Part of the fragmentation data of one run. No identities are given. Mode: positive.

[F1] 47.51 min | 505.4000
460.3118(100), 487.4692(70), 488.4643(24), 281.1050(19), 283.0757(14), 496.8490(14), 459.5628(13), 416.8592(13), 489.1705(13), 442.2944(12), 282.2039(11), 445.5117(11), 235.2274(10), 469.5104(9), 221.1987(9), 431.2403(9), 448.4466(8), 447.5025(7), 343.1217(7), 461.4551(7), 237.2152(7), 424.2360(6)

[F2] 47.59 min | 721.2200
184.0011(100), 702.7019(18), 185.0244(17), 703.6948(14), 672.1187(9), 186.0999(7), 686.1677(3), 432.0888(3), 448.1631(2), 433.2235(2), 434.1397(2)

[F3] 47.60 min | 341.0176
324.9462(100), 285.2573(51), 323.1587(49), 267.1614(42), 97.1100(27), 322.2349(24), 123.0148(20), 325.9900(18), 81.0611(18), 109.0704(18), 281.2195(18), 249.2012(17), 137.0573(15), 265.3232(12), 299.2325(11), 296.1710(10), 295.2802(9), 305.2600(9), 324.3119(8), 151.1479(7), 125.0766(7), 247.2811(5)

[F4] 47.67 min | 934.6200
629.5922(100), 628.5966(37), 627.5695(28), 674.5796(12), 934.6061(11), 916.7563(10), 794.5571(7), 630.3010(5), 692.6063(5), 341.3314(4), 917.5984(3), 287.2242(3), 889.5677(3), 352.2017(2), 636.6088(2), 898.7904(2), 734.6459(2), 633.7682(2)

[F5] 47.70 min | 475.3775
289.0717(100), 141.1015(79), 307.1579(79), 303.1653(71), 321.1764(65), 155.0565(60), 99.0669(54), 457.4374(51), 335.1889(47), 317.1533(43), 169.0691(42), 419.2461(35), 113.1412(24), 339.3607(19), 412.3002(16), 148.9536(16), 430.3783(15), 167.1236(10), 417.3755(9), 415.2485(7), 458.4349(7), 401.0591(6)

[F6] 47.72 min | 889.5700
629.5784(100), 628.6235(26), 627.5908(20), 871.6619(19), 813.5884(11), 831.5609(10), 829.7236(9), 704.6794(5), 858.6260(4), 341.3853(4), 731.6348(3), 802.6069(3), 881.0016(3), 730.8372(3), 270.2014(3), 795.8645(3), 342.3494(2), 741.5511(2), 584.3848(2)

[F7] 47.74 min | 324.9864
307.2770(100), 265.1794(23), 279.2527(23), 306.3825(19), 280.2083(13), 183.1748(10), 289.2639(9), 281.2907(7), 207.1356(7), 209.2642(6), 109.0857(6), 253.1906(5), 151.1122(5), 283.1728(5), 293.2475(5), 137.1263(4), 205.0589(4), 284.2410(4), 195.2051(4), 297.2437(4), 268.2745(4), 221.1936(4)

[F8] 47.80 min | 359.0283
314.1938(100), 341.1364(90), 342.1391(39), 296.2512(35), 317.1158(31), 298.8831(23), 313.1685(22), 285.1367(14), 324.2291(14), 149.1856(11), 275.2314(11), 323.1951(10), 256.1645(10), 271.2411(10), 247.1572(10), 233.1713(9), 123.0781(9), 289.2002(8), 299.8374(8), 187.0970(8), 146.1722(8), 267.2365(7)

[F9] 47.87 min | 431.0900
361.0262(100), 343.0157(61), 149.0449(28), 431.0872(25), 360.0293(25), 359.0287(21), 342.0183(16), 341.0177(13), 151.0416(10), 98.9843(6), 167.0553(6), 225.0430(4), 150.0436(4), 326.9839(3), 344.9952(3), 208.9527(3), 227.0392(3), 147.0654(2)

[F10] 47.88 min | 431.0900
342.9877(100), 342.0276(32), 341.0330(22), 320.9036(3), 360.9852(2)

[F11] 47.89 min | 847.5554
662.6436(100), 829.6244(66), 675.5464(26), 787.6368(19), 830.6548(16), 184.0181(15), 801.6741(15), 784.6205(15), 789.6733(15), 461.3868(14), 788.6324(13), 565.3850(12), 802.6412(11), 603.6433(10), 363.2791(9), 657.5288(9), 566.4352(8), 673.7007(8), 731.1547(7), 551.9165(7), 564.4833(7), 185.0569(7)

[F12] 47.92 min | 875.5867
624.4285(100), 799.5569(55), 564.3463(20), 577.5724(18), 783.5328(18), 219.1855(15), 743.5851(13), 362.2001(8), 828.5425(6), 742.5361(5), 346.1982(5), 579.4774(4), 830.5691(4), 217.0730(4), 686.4032(3), 690.7548(3), 524.3412(3), 787.5853(3), 798.6219(2), 857.6586(2), 630.3795(2), 845.6989(2)

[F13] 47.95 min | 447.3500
361.0258(100), 343.0156(62), 149.0231(44), 149.0447(30), 359.0282(18), 341.0164(14), 360.0273(14), 151.0414(10), 431.0858(8), 225.0420(7), 342.0187(7), 326.9861(5), 150.0443(5), 167.0551(5), 227.0395(4), 324.9785(2), 325.9940(2)

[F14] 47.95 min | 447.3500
431.0654(100), 289.1581(17), 141.0829(13), 431.7114(6), 307.1746(5), 343.0464(4), 99.0991(3)

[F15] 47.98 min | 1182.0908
1164.9763(100), 701.0796(58), 601.0579(40), 673.0934(17), 573.0605(17), 1163.4608(5), 1165.7192(4)

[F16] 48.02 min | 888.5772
628.5897(100), 627.5510(16), 703.6119(11), 870.3899(6), 830.6333(5), 812.4310(4), 752.5338(4), 803.5863(4), 341.2677(3), 269.1840(3), 342.3596(3), 344.2929(3), 343.1889(3), 801.5862(2)

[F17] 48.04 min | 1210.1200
1037.9760(100), 1191.9661(97), 1201.4343(85), 1149.9041(78), 953.5452(58), 565.2844(50), 853.6442(42), 949.6699(40), 928.5076(32), 855.3810(32), 1150.8031(30), 1122.1527(29), 904.2557(29), 860.5685(27), 703.6210(24), 931.4303(23), 680.6249(22), 961.8494(21), 701.4980(20), 1062.5548(20), 1070.4779(17), 504.4155(17)

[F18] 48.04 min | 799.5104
363.1790(100), 219.1742(96), 234.1613(44), 307.1163(32), 222.0136(30), 525.2830(18), 195.0026(10), 219.1371(10), 184.0731(8), 581.3457(7), 469.2206(5), 799.5151(5), 206.1659(5), 163.1117(4), 120.9662(4), 306.1089(4), 193.1225(3), 743.4485(3), 578.5223(3), 687.3840(3), 223.0179(3), 191.1061(2)

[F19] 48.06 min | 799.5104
743.4415(100), 581.3446(74), 363.1541(21), 525.2736(20), 687.4023(19), 307.0779(7), 744.1260(6), 221.9252(5), 469.2705(4), 604.5859(3), 631.3772(3), 219.0408(2)

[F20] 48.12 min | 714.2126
371.0759(100), 354.9858(46), 655.5043(25), 573.6400(5), 373.0380(4), 696.0765(4), 371.8880(3), 654.3439(3), 267.0298(3), 669.4729(2), 697.5118(2), 429.0901(2)

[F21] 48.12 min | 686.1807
355.0695(100), 285.0096(26), 299.0621(26), 223.0631(24), 359.0289(24), 281.0519(20), 225.0434(13), 357.0648(10), 361.0269(10), 341.0235(9), 149.0444(8), 343.0204(8), 221.0847(7), 342.0145(7), 356.0713(6), 360.0269(6), 141.1301(6), 295.0472(5), 431.0876(5), 428.2012(4), 158.1612(4), 605.4214(4)

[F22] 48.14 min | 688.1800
373.1326(100), 371.1104(74), 547.5446(59), 372.1279(49), 357.0859(44), 355.0741(35), 356.0930(23), 670.9427(8), 430.9625(3), 266.9907(3), 374.2121(3), 375.0871(3), 669.5286(2), 447.2303(2), 269.0237(2), 548.1848(2)

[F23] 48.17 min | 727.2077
667.4752(100), 668.5710(69), 682.4630(47), 629.5469(23), 543.5078(21), 708.8513(15), 544.4845(12), 709.7939(12), 664.5449(5), 184.1019(5), 669.2465(5), 508.4057(4), 680.9448(4), 630.2246(3), 339.1816(3), 626.3744(3), 609.5447(3), 607.6085(3), 683.4647(3), 591.5950(2), 652.7876(2), 625.6200(2)

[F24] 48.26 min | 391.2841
279.1064(100), 148.9478(92), 113.0652(36), 261.0752(22), 166.9608(22), 373.2512(8)

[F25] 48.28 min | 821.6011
577.5262(100), 604.5804(12), 649.5398(11), 578.1919(4), 776.3982(3), 603.6296(2)

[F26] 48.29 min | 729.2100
184.0382(100), 669.6099(38), 711.6417(20), 670.5544(16), 631.5798(10), 588.5968(10), 185.0608(10), 671.4973(10), 710.6984(9), 635.5221(8), 599.4371(6), 712.6522(6), 533.5709(5), 580.0622(5), 587.6003(5), 684.5052(5), 593.4783(4), 248.8977(4), 564.0142(4), 683.5229(4), 446.3540(4), 608.6060(4)

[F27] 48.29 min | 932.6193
286.9903(100), 287.9931(15), 305.0006(5), 268.9796(3), 648.2651(2)

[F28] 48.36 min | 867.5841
682.7002(100), 782.6406(58), 604.6301(53), 849.5765(52), 808.6427(34), 681.7639(33), 850.7841(32), 804.4192(28), 607.6566(26), 727.5936(22), 809.6234(22), 652.6752(20), 585.5534(18), 779.7462(18), 668.7528(17), 822.6572(16), 184.0273(13), 807.6998(12), 583.4146(11), 623.6560(10), 837.5665(10), 746.6302(10)

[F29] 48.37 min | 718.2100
183.9503(100), 373.1162(38), 357.0817(23), 700.5570(23), 556.5835(19), 431.2072(15), 669.2452(14), 683.2935(14), 375.1136(14), 374.1038(13), 359.1077(12), 358.0335(12), 371.1272(12), 356.0612(11), 699.5667(10), 354.9740(10), 577.6879(9), 658.6361(9), 655.4854(7), 611.3613(7), 447.1242(6), 372.1240(6)

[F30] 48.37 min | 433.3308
98.9842(100), 149.0233(42), 210.9498(17), 208.9529(13), 363.0220(8), 345.0131(6), 361.0250(4), 362.0263(3), 151.0418(3)

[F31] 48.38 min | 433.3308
275.1009(100), 289.1536(86), 141.0749(66), 127.0861(59), 320.9279(47), 323.0021(35), 85.0993(32), 293.2374(25), 307.2467(24), 149.0658(23), 345.1376(18), 99.0652(17), 415.4074(14), 343.0549(8), 210.9963(7), 208.9121(5), 321.8817(5), 344.0412(5), 323.9260(4), 416.3100(3), 319.0945(3), 414.4918(3)

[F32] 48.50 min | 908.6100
603.6007(100), 649.6509(75), 651.6389(22), 282.9969(18), 627.6198(15), 258.1147(14), 807.6013(13), 890.6222(12), 891.6174(10), 431.2159(9), 850.6276(8), 429.2342(8), 355.1812(6), 610.7019(6), 635.6372(5), 430.1393(5), 648.6440(5), 845.9386(5), 609.7633(5), 602.9348(5), 667.6602(4), 593.7611(4)

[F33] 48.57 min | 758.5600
183.9869(100), 184.9665(21), 503.0545(13), 280.9808(11), 185.9275(8), 429.1389(7), 699.5917(4), 740.6969(4), 355.0801(2), 341.0900(2)

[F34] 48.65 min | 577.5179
577.5108(100), 265.2045(29), 239.1659(12), 559.6044(8), 321.2372(6), 247.1601(5), 503.5704(5), 560.5216(4), 237.2142(3), 313.3300(3), 135.1502(2), 151.1348(2), 221.1830(2), 149.1079(2), 123.0821(2), 137.0765(1), 163.1346(1), 532.4098(1), 121.0820(1), 267.2379(1), 354.9512(1), 195.1171(1)

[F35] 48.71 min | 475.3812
289.0659(100), 317.1224(85), 303.0166(73), 140.9880(67), 169.0613(52), 155.1302(49), 99.0822(46), 307.0602(41), 335.2286(30), 113.0706(25), 321.2184(23), 419.2014(19), 457.4560(18), 148.9345(9), 83.0709(7), 412.2994(6), 288.0577(5), 430.2798(4), 387.3073(4), 415.3225(3), 167.0388(3), 429.5003(3)

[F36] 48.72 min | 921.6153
921.6101(100), 467.2652(76), 703.4426(23), 219.1743(21), 685.4328(9), 485.2760(9), 338.2480(7), 311.2372(4), 903.5995(3), 411.2031(2), 865.5474(2), 96.0809(2)

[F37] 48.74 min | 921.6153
467.2572(100), 685.4583(22), 703.5001(17), 903.6528(9), 468.0092(7), 338.2620(6), 865.5822(5), 411.2144(3)

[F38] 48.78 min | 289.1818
271.2465(100), 106.0682(31), 272.1327(25), 229.1020(24), 177.0998(13), 243.2303(12), 207.1049(12), 247.1162(12), 244.2996(12), 245.2457(9), 179.1051(9), 231.1933(7), 253.1856(6), 161.1247(6), 232.0438(6), 135.0370(6), 219.1936(5), 149.1525(5), 247.9762(5), 189.1694(4), 145.0551(4), 215.1153(4)

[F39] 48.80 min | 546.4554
447.3128(100), 528.4458(84), 529.3293(61), 501.3204(14), 483.3584(10), 510.8904(10), 486.3465(7), 488.3310(6), 361.2639(6), 307.2165(4), 530.0235(4), 469.7339(4), 465.2281(3), 441.1250(3), 139.0392(3), 473.2598(3), 336.2869(3), 536.7236(3), 417.3188(3), 353.0636(3), 467.3909(3), 340.3680(3)

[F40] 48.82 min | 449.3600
291.1569(100), 290.1757(87), 141.1327(84), 142.1309(53), 431.3328(42), 309.2262(38), 289.1963(36), 85.1030(29), 433.1409(27), 308.2135(24), 99.0954(19), 100.0769(12), 432.5122(11), 404.2655(9), 389.4189(9), 307.2267(7), 150.0662(7), 391.2600(6), 407.4691(5), 288.1003(4), 393.1900(4), 403.4672(4)

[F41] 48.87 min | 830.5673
184.0300(100), 770.5435(33), 771.5829(15), 446.3295(11), 812.8510(11), 729.5177(9), 385.2859(6), 645.6956(6), 221.9397(5), 646.6614(4), 812.1094(4), 769.6287(4), 586.6407(3), 647.6541(2)

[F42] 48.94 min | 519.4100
501.4820(100), 502.3931(52), 474.4167(44), 461.4741(16), 473.7165(12), 503.3290(12), 281.0635(11), 389.2817(9), 459.4973(8), 414.8863(8), 264.2375(8), 195.0585(8), 483.2822(7), 445.2531(7), 265.2524(6), 443.3904(6), 420.3814(5), 456.4210(5), 239.1735(4), 297.0590(4), 379.2186(4), 510.9433(4)

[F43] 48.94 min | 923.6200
923.6163(100), 468.2683(33), 467.2651(19), 469.2707(16), 705.4479(11), 219.1741(10), 704.4457(8), 220.1773(8), 687.4384(5), 686.4340(3), 339.2520(3), 905.6040(3), 486.2793(3), 338.2467(3), 485.2762(2), 487.2822(2), 312.2400(2), 867.5569(2), 311.2386(1), 703.4440(1), 96.0808(1), 221.1802(1)

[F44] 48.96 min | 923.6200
468.3157(100), 467.3116(56), 469.3021(54), 687.5096(24), 905.6638(18), 705.5186(16), 686.5341(16), 704.5178(13), 867.6243(6), 339.2088(6), 338.2648(4), 685.4689(4), 703.5978(3), 340.2760(2), 412.3993(2)

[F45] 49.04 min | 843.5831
184.0730(100), 305.9799(24), 198.9739(19), 666.7067(8), 497.0227(7), 359.3967(7), 604.5802(6), 399.9205(6), 755.3572(6), 442.0189(6), 194.9273(6), 124.0822(6), 144.9646(6), 392.9794(6), 554.0686(5), 796.1415(5), 560.6537(5), 97.0624(5), 134.9183(5)

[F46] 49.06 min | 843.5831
583.5485(100), 658.6998(96), 825.6890(69), 783.4816(34), 807.5631(33), 603.3801(21), 785.5583(20), 184.0703(18), 657.5855(16), 580.3073(16), 305.9921(15), 757.1168(14), 656.6868(14), 599.6254(14), 758.6731(12), 598.8073(12), 339.3798(12), 826.5836(10), 421.3062(10), 798.6616(10), 644.6526(10), 362.1729(9)

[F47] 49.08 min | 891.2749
873.6508(100), 872.7283(96), 831.7365(89), 803.7087(72), 706.6503(68), 606.2812(64), 705.6586(63), 832.6450(52), 859.5581(45), 607.3557(45), 833.6615(43), 619.8796(42), 627.7210(39), 805.9478(35), 630.5791(34), 792.7397(33), 804.6660(32), 809.1558(32), 858.7783(32), 846.7191(28), 671.5974(26), 827.8403(26)

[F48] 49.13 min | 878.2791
355.0377(100), 815.2289(45), 371.0484(30), 445.0943(29), 503.0775(27), 429.0656(27), 280.9895(23), 577.1019(13), 340.9600(13), 266.9214(11), 519.0852(10), 814.4628(7), 297.0104(5), 593.1188(4), 791.5142(4), 860.6039(3), 222.9690(3), 389.0423(2), 819.6387(2), 822.5857(2), 799.1873(2), 206.9819(2)

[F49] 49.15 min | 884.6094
627.6006(100), 258.1188(58), 783.5627(45), 797.5699(22), 866.6411(14), 852.5543(12), 821.2449(11), 699.6890(10), 628.6860(9), 802.6033(9), 359.1367(7), 580.3489(7), 357.1566(7), 820.3527(6), 358.1045(6), 826.5747(5), 824.4557(5), 600.4047(4), 523.3635(4), 579.5180(4), 803.5754(4), 578.3587(4)

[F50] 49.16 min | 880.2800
355.0893(100), 817.2472(85), 357.0704(73), 356.0920(51), 505.1434(31), 371.0963(29), 447.1504(26), 431.1058(25), 373.0948(24), 281.0223(23), 445.1482(23), 429.1087(22), 816.3999(21), 579.1454(16), 372.0920(16), 793.6536(15), 503.1438(15), 446.1569(14), 430.1094(13), 504.1626(11), 283.0563(11), 267.0048(11)

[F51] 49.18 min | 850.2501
815.0813(100), 355.0458(56), 445.1056(19), 371.0850(18), 429.0920(15), 503.1802(15), 281.0566(12), 577.1456(11), 221.9773(7), 341.0238(7), 519.1895(6), 748.6318(5), 813.4015(4), 650.5895(3), 222.9852(3), 266.9808(3), 593.2372(3), 297.1274(3)

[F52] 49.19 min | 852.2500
817.2202(100), 355.0804(30), 816.5786(28), 357.0479(26), 371.1310(14), 356.0305(13), 579.1149(12), 447.1457(11), 505.1743(10), 445.2010(8), 373.0702(7), 431.1266(7), 503.1190(7), 372.1359(7), 280.9655(6), 504.1503(6), 815.4363(5), 430.0881(5), 429.1153(5), 340.9878(5), 578.2274(4), 283.0419(4)

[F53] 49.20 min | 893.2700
875.5662(100), 753.5270(80), 874.7976(73), 605.4269(72), 589.3555(64), 859.9863(62), 833.6620(57), 651.5566(48), 629.3583(47), 846.7472(39), 719.6970(37), 442.8070(33), 812.7633(31), 751.2915(31), 708.8163(30), 265.9622(30), 781.8738(28), 851.2013(26), 725.8236(25), 447.0934(23), 337.2952(23), 565.2150(22)

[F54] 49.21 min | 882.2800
819.3582(100), 357.1527(72), 355.1413(52), 356.1528(51), 358.1658(40), 359.1809(31), 373.1666(28), 447.2083(26), 283.1721(25), 818.7552(21), 281.1133(20), 505.2135(19), 342.9901(18), 506.1660(16), 507.2833(16), 431.1893(16), 448.2280(16), 374.1568(15), 371.1244(15), 817.8323(13), 372.1935(13), 430.2825(12)

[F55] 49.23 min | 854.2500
819.1316(100), 357.0211(21), 356.0657(12), 355.0075(10), 430.9940(10), 358.0788(10), 447.1885(8), 505.2275(8), 373.0929(8), 507.2085(7), 359.1027(6), 581.2715(6), 281.0301(5), 433.1419(5), 371.1417(4), 448.1915(4), 446.2071(4), 817.1547(3), 449.2271(3), 372.1166(3), 283.0587(3), 432.1375(3)

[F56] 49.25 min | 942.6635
942.6497(100), 924.6796(82), 797.5260(20), 802.5167(15), 925.4147(14), 866.8917(13), 883.6616(12), 706.6111(12), 638.3715(11), 846.9020(11), 758.6694(11), 884.5186(9), 672.6658(9), 759.7881(9), 637.4894(9), 433.3810(8), 478.5320(8), 882.6392(8), 446.3940(8), 545.2780(8), 769.7192(8), 290.1156(8)

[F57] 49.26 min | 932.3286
286.9092(100), 627.6080(85), 914.4625(75), 874.8124(23), 873.9650(16), 287.9887(14), 904.6729(11), 648.3333(9), 872.4380(9), 668.6910(9), 594.3442(8), 703.3999(8), 721.5488(8), 896.6865(7), 835.8740(7), 305.1276(7), 667.6624(7), 890.7877(7), 611.6235(7), 813.6318(7), 689.8447(7), 371.3550(7)

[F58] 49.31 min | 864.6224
806.6877(100), 679.6543(77), 846.7555(50), 763.5217(40), 665.5120(35), 779.4849(27), 184.0001(24), 805.6371(23), 804.6826(20), 237.9575(19), 560.2320(17), 580.3239(12), 801.4609(12), 567.9156(10), 832.6873(9), 651.5264(7), 846.1317(7), 777.7051(6), 828.7511(6), 836.4678(6), 341.0163(6), 591.0995(5)

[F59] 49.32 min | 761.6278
183.9674(100), 184.9337(18), 620.4884(14), 718.5056(13), 743.5687(13), 576.6930(6), 702.4673(5), 744.7118(5), 505.1857(4), 590.6321(4), 701.7179(4), 719.4960(4), 282.1016(4), 703.5430(4), 725.5143(4), 726.8911(3), 280.9734(3), 283.0225(3), 717.7539(2), 523.3051(2), 621.4563(2)

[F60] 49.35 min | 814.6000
629.6348(100), 544.3796(45), 756.6129(29), 673.5739(20), 782.6097(18), 184.0430(11), 628.6417(11), 796.7384(10), 627.6017(9), 755.5680(5), 796.0957(3), 754.6132(2), 630.5590(2), 185.0274(2)

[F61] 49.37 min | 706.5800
184.0731(100), 185.0768(20), 186.0775(15), 124.9997(3)

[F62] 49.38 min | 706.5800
184.0357(100), 185.0590(34), 186.0299(29), 688.6206(19), 187.0141(4)

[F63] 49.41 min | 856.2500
821.1290(100), 184.0263(98), 769.5234(44), 357.0375(19), 838.7014(18), 755.5712(17), 358.1257(14), 359.1545(13), 819.7141(13), 837.6663(11), 796.5677(11), 356.0433(9), 797.5632(9), 373.0657(8), 671.6300(7), 433.0460(7), 507.1319(7), 449.1368(6), 375.1000(6), 374.1707(6), 283.0512(6), 431.2356(6)

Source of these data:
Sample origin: Mus musculus
MS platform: LTQ Orbitrap Velos
This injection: material: lung; method: lipidomics LC-MS/MS positive mode, LTQ Orbitrap Velos; time: 1 days
Data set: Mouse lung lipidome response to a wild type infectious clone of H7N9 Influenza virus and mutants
